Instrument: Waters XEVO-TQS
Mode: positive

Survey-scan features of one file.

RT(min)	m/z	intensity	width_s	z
0.11	349.351	1.3e7	10	-
0.11	488.005	1.3e7	6	-
0.16	305.692	1.4e7	12	-
0.18	370.988	1.2e7	6	-
0.18	415.030	1.2e7	6	-
0.28	761.067	1.3e7	20	-
0.28	761.003	1.3e7	12	-
0.28	488.325	1.2e7	6	-
0.30	485.700	1.5e7	12	-
0.30	362.794	1.3e7	22	-
0.32	570.835	1.1e7	6	-
0.35	760.747	1.4e7	18	-
0.39	535.501	1.2e7	14	-
0.41	612.377	1.3e7	18	-
0.41	761.131	1.3e7	16	-
0.41	542.670	1.2e7	14	-
0.42	834.610	1.3e7	13	-
0.42	349.351	1.3e7	15	-
0.44	488.261	1.3e7	11	-
0.46	326.498	1.4e7	15	-
0.46	371.052	1.3e7	20	-
0.49	760.811	1.5e7	20	-
0.51	305.692	1.2e7	8	-
0.71	485.700	1.6e7	50	-
0.72	326.113	1.5e7	140	-
0.74	834.226	1.6e7	142	-
0.74	686.883	1.4e7	6	-
0.76	516.746	1.6e7	17	-
0.76	541.966	1.6e7	138	-
0.76	757.355	1.5e7	28	-
0.76	388.720	1.3e7	5	-
0.78	362.794	1.5e7	12	-
0.83	325.985	1.6e7	29	-
0.83	536.333	1.3e7	7	-
0.85	760.555	1.5e7	155	-
0.85	569.939	1.4e7	16	-
0.85	488.517	1.4e7	14	-
0.85	542.670	1.3e7	11	-
0.86	267.858	1.6e7	14	-
0.86	402.419	1.6e7	138	-
0.86	686.627	1.3e7	11	-
0.88	239.754	1.4e7	20	-
0.88	401.971	1.4e7	16	-
0.90	402.291	1.6e7	160	-
0.90	414.966	1.3e7	8	-
0.92	457.663	1.6e7	13	-
0.92	401.907	1.4e7	19	-
0.93	542.606	1.4e7	54	-
0.93	760.747	1.4e7	16	-
0.95	834.418	1.5e7	102	-
0.95	488.389	1.4e7	17	-
0.97	686.627	1.3e7	38	-
0.99	348.967	1.6e7	183	-
0.99	348.839	1.6e7	35	-
0.99	349.351	1.4e7	13	-
0.99	488.261	1.2e7	4	-
1.01	834.354	1.5e7	104	-
1.01	760.939	1.2e7	15	-
1.02	570.835	1.2e7	11	-
1.06	388.720	1.4e7	7	-
1.06	760.683	1.3e7	12	-
1.06	687.139	1.2e7	16	-
1.08	609.369	1.5e7	29	-
1.08	686.883	1.3e7	18	-
1.09	488.069	1.5e7	10	-
1.09	760.811	1.3e7	7	-
1.09	760.619	1.2e7	19	-
1.11	401.971	1.4e7	33	-
1.13	334.756	1.6e7	175	-
1.15	402.548	1.3e7	28	-
1.15	362.794	1.2e7	14	-
1.18	535.501	1.5e7	44	-
1.22	570.003	1.5e7	126	-
1.22	834.546	1.3e7	5	-
1.23	516.746	1.6e7	88	-
1.23	488.261	1.4e7	7	-
1.23	181.111	1.3e7	20	-
1.27	239.754	1.5e7	15	-
1.29	388.720	1.4e7	6	-
1.31	612.377	1.4e7	38	-
1.31	415.158	1.3e7	16	-
1.32	570.771	1.3e7	39	-
1.34	371.116	1.2e7	6	-
1.34	371.180	1.2e7	10	-
1.36	488.453	1.2e7	8	-
1.38	542.670	1.4e7	7	-
1.38	760.683	1.3e7	7	-
1.39	686.499	1.6e7	113	-
1.41	686.563	1.5e7	96	-
1.43	402.483	1.5e7	123	-
1.43	760.619	1.3e7	32	-
1.43	402.548	1.3e7	21	-
1.43	488.005	1.3e7	7	-
1.43	415.222	1.3e7	13	-
1.45	457.663	1.5e7	10	-
1.45	760.875	1.3e7	24	-
1.48	760.811	1.4e7	111	-
1.48	240.586	1.3e7	7	-
1.50	371.180	1.4e7	16	-
1.50	388.720	1.4e7	21	-
1.53	542.542	1.6e7	163	-
1.53	326.561	1.4e7	33	-
1.55	393.009	1.2e7	7	-
1.57	612.377	1.5e7	19	-
1.59	609.369	1.4e7	17	-
1.59	757.355	1.4e7	117	-
1.59	834.482	1.4e7	20	-
1.59	415.030	1.2e7	6	-
1.61	487.941	1.6e7	95	-
1.61	686.947	1.5e7	97	-
1.62	760.683	1.3e7	34	-
1.64	612.441	1.4e7	17	-
1.68	488.581	1.2e7	7	-
1.71	402.035	1.6e7	73	-
1.71	834.546	1.2e7	7	-
1.75	239.754	1.4e7	30	-
1.75	542.606	1.4e7	43	-
1.76	488.389	1.4e7	4	-
1.76	331.555	1.4e7	15	-
1.76	760.875	1.4e7	81	-
1.76	401.971	1.3e7	17	-
1.76	488.197	1.3e7	7	-
1.78	686.627	1.5e7	33	-
1.78	415.286	1.1e7	14	-
1.80	240.586	1.2e7	5	-
1.82	686.819	1.4e7	34	-
1.83	326.049	1.5e7	43	-
1.85	761.003	1.4e7	84	-
1.85	687.075	1.3e7	39	-
1.87	541.902	1.4e7	31	-
1.91	760.747	1.3e7	14	-
1.91	488.005	1.3e7	11	-
1.91	834.674	1.2e7	8	-
1.92	268.562	1.3e7	20	-
1.92	415.158	1.3e7	12	-
1.96	181.111	1.3e7	11	-
2.01	488.069	1.2e7	10	-
2.05	348.711	1.3e7	11	-
2.05	761.131	1.1e7	7	-
2.06	687.075	1.2e7	32	-
2.06	393.073	1.1e7	6	-
2.08	834.482	1.2e7	4	-
2.10	362.794	1.4e7	20	-
2.12	401.971	1.4e7	6	-
2.12	402.035	1.4e7	36	-
2.12	834.610	1.1e7	11	-
2.13	415.030	1.2e7	13	-
2.15	180.855	1.3e7	13	-
2.15	760.939	1.3e7	42	-
2.17	535.565	1.3e7	7	-
2.17	485.700	1.3e7	20	-
2.17	570.771	1.3e7	20	-
2.17	240.586	1.2e7	22	-
2.19	760.747	1.4e7	30	-
2.19	687.011	1.4e7	31	-
2.19	348.839	1.4e7	51	-
2.19	326.049	1.2e7	23	-
2.20	371.052	1.1e7	32	-
2.22	325.985	1.4e7	12	-
2.22	488.005	1.4e7	15	-
2.24	761.067	1.3e7	29	-
2.24	612.313	1.2e7	8	-
2.33	541.902	1.2e7	10	-
2.33	393.265	1.1e7	12	-
2.35	611.609	1.3e7	21	-
2.36	239.754	1.3e7	41	-
2.38	612.185	1.2e7	8	-
2.40	268.562	1.4e7	85	-
2.40	326.561	1.3e7	25	-
2.40	536.205	1.0e7	11	-
2.42	488.005	1.2e7	13	-
2.43	487.941	1.2e7	19	-
2.45	180.663	1.2e7	11	-
2.47	687.011	1.3e7	11	-
2.47	362.794	1.2e7	51	-
2.47	761.131	1.1e7	11	-
2.49	535.821	1.1e7	17	-
2.49	536.077	1.1e7	8	-
2.50	611.417	1.2e7	7	-
2.54	457.663	1.4e7	25	-
2.56	348.775	1.2e7	66	-
2.56	569.939	1.2e7	30	-
2.56	392.945	1.1e7	7	-
2.56	145.131	1.1e7	10	-
2.58	488.069	1.2e7	12	-
2.59	488.453	1.1e7	5	-
2.63	760.747	1.1e7	8	-
2.63	393.201	1.1e7	8	-
2.66	686.819	1.4e7	44	-
2.66	761.003	1.2e7	29	-
2.66	488.005	1.1e7	5	-
2.66	799.215	1.1e7	12	-
2.66	393.137	1.1e7	15	-
2.68	485.700	1.3e7	17	-
2.68	686.499	1.1e7	14	-
2.68	686.947	1.1e7	19	-
2.68	612.185	1.0e7	11	-
2.70	415.094	1.2e7	37	-
2.70	799.151	1.2e7	13	-
2.73	326.177	1.3e7	61	-
2.73	798.703	1.2e7	13	-
2.73	612.057	1.0e7	4	-
2.75	686.691	1.1e7	7	-
2.75	686.563	1.0e7	13	-
2.77	612.121	1.4e7	6	-
2.77	402.035	1.2e7	22	-
2.77	393.073	1.2e7	15	-
2.77	349.415	1.0e7	8	-
2.79	570.707	1.2e7	17	-
2.79	326.561	1.2e7	11	-
2.79	834.418	1.1e7	16	-
2.82	760.939	1.1e7	7	-
2.82	834.354	1.1e7	28	-
2.86	460.608	1.3e7	32	-
2.86	414.902	1.1e7	14	-
2.86	415.094	1.1e7	6	-
2.91	687.139	1.1e7	10	-
2.91	393.201	1.0e7	13	-
2.91	393.009	1.0e7	18	-
2.93	326.305	1.4e7	38	-
2.95	401.971	1.1e7	12	-
2.95	415.158	1.1e7	12	-
2.95	799.279	1.1e7	5	-
3.00	610.649	1.0e7	12	-
3.02	402.483	1.2e7	21	-
3.02	326.241	1.2e7	29	-
3.03	348.903	1.4e7	19	-
3.03	834.290	1.1e7	5	-
3.03	326.049	1.1e7	7	-
3.07	799.407	1.2e7	7	-
3.09	415.222	1.0e7	7	-
3.10	326.498	1.1e7	29	-
3.10	326.113	1.1e7	10	-
3.12	348.839	1.3e7	80	-
3.12	760.939	1.0e7	19	-
3.12	799.471	1.0e7	6	-
3.14	799.983	1.1e7	5	-
3.16	542.606	1.1e7	15	-
3.17	760.747	1.2e7	16	-
3.17	798.511	1.2e7	13	-
3.19	610.329	1.3e7	23	-
3.19	516.746	1.1e7	13	-
3.19	362.858	1.1e7	10	-
3.21	610.777	1.0e7	5	-
3.23	326.433	1.2e7	10	-
3.25	262.992	1.2e7	12	-
3.25	415.158	1.1e7	10	-
3.25	305.692	1.1e7	15	-
3.25	268.626	1.0e7	13	-
3.26	541.966	1.2e7	15	-
3.26	834.226	1.2e7	12	-
3.26	178.550	1.1e7	5	-
3.32	402.483	1.1e7	7	-
3.33	356.841	1.1e7	4	-
3.37	402.035	1.1e7	12	-
3.39	128.805	1.1e7	11	-
3.39	760.683	1.1e7	18	-
3.42	401.971	1.1e7	18	-
3.46	570.579	1.3e7	42	-
3.49	128.997	1.1e7	17	-
3.49	570.003	1.1e7	7	-
3.51	349.351	1.1e7	17	-
3.53	799.471	1.2e7	17	-
3.56	610.393	1.1e7	7	-
3.60	799.279	1.2e7	58	-
3.60	128.869	1.1e7	18	-
3.60	415.094	1.1e7	6	-
3.62	610.201	1.3e7	18	-
3.62	570.451	1.2e7	15	-
3.62	348.903	1.2e7	55	-
3.62	799.983	1.2e7	6	-
3.62	402.355	1.1e7	16	-
3.62	760.555	1.1e7	14	-
3.62	402.291	1.0e7	8	-
3.63	541.966	1.0e7	11	-
3.65	326.305	1.1e7	15	-
3.67	181.367	1.1e7	10	-
3.70	570.131	1.2e7	7	-
3.74	799.663	1.1e7	21	-
3.76	798.447	1.1e7	10	-
3.77	609.689	1.2e7	15	-
3.79	798.511	1.4e7	38	-
3.79	144.555	1.2e7	101	-
3.79	460.543	1.2e7	16	-
3.79	799.791	1.1e7	22	-
3.81	516.682	1.2e7	33	-
3.83	140.393	1.2e7	15	-
3.83	800.047	1.0e7	6	-
3.83	269.010	1.0e7	8	-
3.85	349.287	1.1e7	15	-
3.85	799.983	1.1e7	14	-
3.86	570.067	1.3e7	20	-
3.86	799.599	1.1e7	12	-
3.86	686.243	1.0e7	7	-
3.88	402.163	1.1e7	30	-
3.88	402.419	1.1e7	16	-
3.90	387.760	1.3e7	15	-
3.92	263.056	1.6e7	97	-
3.92	570.451	1.3e7	19	-
3.92	609.625	1.2e7	15	-
3.92	268.562	1.2e7	28	-
3.93	263.120	1.6e7	94	-
3.93	262.544	1.2e7	36	-
3.93	799.535	1.2e7	25	-
3.93	487.877	1.1e7	11	-
3.93	833.586	1.0e7	5	-
3.97	402.099	1.1e7	10	-
3.99	799.727	1.3e7	11	-
3.99	362.858	1.2e7	11	-
3.99	799.663	1.1e7	12	-
4.00	542.158	1.3e7	21	-
4.02	833.842	1.4e7	18	-
4.02	833.266	1.3e7	31	-
4.02	833.970	1.3e7	18	-
4.02	833.650	1.3e7	30	-
4.02	609.561	1.0e7	10	-
4.04	516.618	1.2e7	40	-
4.04	833.714	1.2e7	12	-
4.04	760.747	1.1e7	7	-
4.07	402.227	1.2e7	31	-
4.07	349.287	1.1e7	6	-
4.07	356.393	1.0e7	7	-
4.09	349.159	1.1e7	19	-
4.11	609.689	1.1e7	10	-
4.11	402.355	1.0e7	12	-
4.11	402.099	1.0e7	8	-
4.15	833.778	1.1e7	6	-
4.16	357.161	1.3e7	25	-
4.18	239.754	1.1e7	7	-
4.18	760.619	1.1e7	6	-
4.18	570.387	1.0e7	6	-
4.20	800.111	1.1e7	13	-
4.22	348.967	1.2e7	15	-
4.23	181.367	1.3e7	24	-
4.23	349.287	1.0e7	6	-
4.25	760.491	1.1e7	5	-
4.30	542.094	1.0e7	10	-
4.34	516.554	1.2e7	24	-
4.34	349.159	1.2e7	11	-
4.34	460.223	1.2e7	25	-
4.34	831.474	9.9e6	5	-
4.37	460.352	1.2e7	49	-
4.37	570.323	1.2e7	12	-
4.37	542.414	1.0e7	16	-
4.39	833.778	9.9e6	12	-
4.41	362.794	1.3e7	93	-
4.41	833.330	1.1e7	10	-
4.41	362.858	1.1e7	8	-
4.41	609.561	9.8e6	6	-
4.43	542.094	1.2e7	17	-
4.43	760.491	1.1e7	5	-
4.43	800.751	1.1e7	12	-
4.43	609.689	1.1e7	12	-
4.43	760.555	1.1e7	4	-
4.45	760.811	1.1e7	12	-
4.46	402.227	1.1e7	5	-
4.46	239.754	1.1e7	22	-
4.48	387.760	1.1e7	5	-
4.48	349.031	1.1e7	15	-
4.50	144.683	1.6e7	131	-
4.50	263.184	1.5e7	70	-
4.50	250.765	1.2e7	22	-
4.50	262.544	1.1e7	23	-
4.50	760.747	1.1e7	11	-
4.52	262.736	1.6e7	92	-
4.52	262.672	1.6e7	90	-
4.52	144.619	1.4e7	117	-
4.52	145.195	1.4e7	112	-
4.52	262.608	1.4e7	90	-
4.52	268.562	1.3e7	32	-
4.52	349.223	1.2e7	21	-
4.52	250.829	1.2e7	19	-
4.52	262.480	1.0e7	6	-
4.53	145.131	1.6e7	163	-
4.55	250.701	1.1e7	5	-
4.59	349.159	1.3e7	24	-
4.62	181.367	1.4e7	63	-
4.64	460.031	1.3e7	22	-
4.66	542.414	1.2e7	13	-
4.67	534.285	9.7e6	15	-
4.69	542.542	1.2e7	14	-
4.69	542.158	1.1e7	14	-
4.69	460.480	1.0e7	15	-
4.71	460.223	1.1e7	14	-
4.73	357.161	1.3e7	28	-
4.73	161.969	1.0e7	14	-
4.74	460.287	1.2e7	21	-
4.76	516.618	1.2e7	18	-
4.76	349.031	1.2e7	15	-
4.76	460.095	1.1e7	17	-
4.78	800.047	1.2e7	47	-
4.83	831.538	1.3e7	21	-
4.87	402.227	1.2e7	11	-
4.87	516.554	1.2e7	16	-
4.87	757.355	1.1e7	11	-
4.87	833.074	1.1e7	20	-
4.87	833.138	1.0e7	19	-
4.89	401.971	1.1e7	5	-
4.89	334.756	1.1e7	13	-
4.90	402.291	1.1e7	16	-
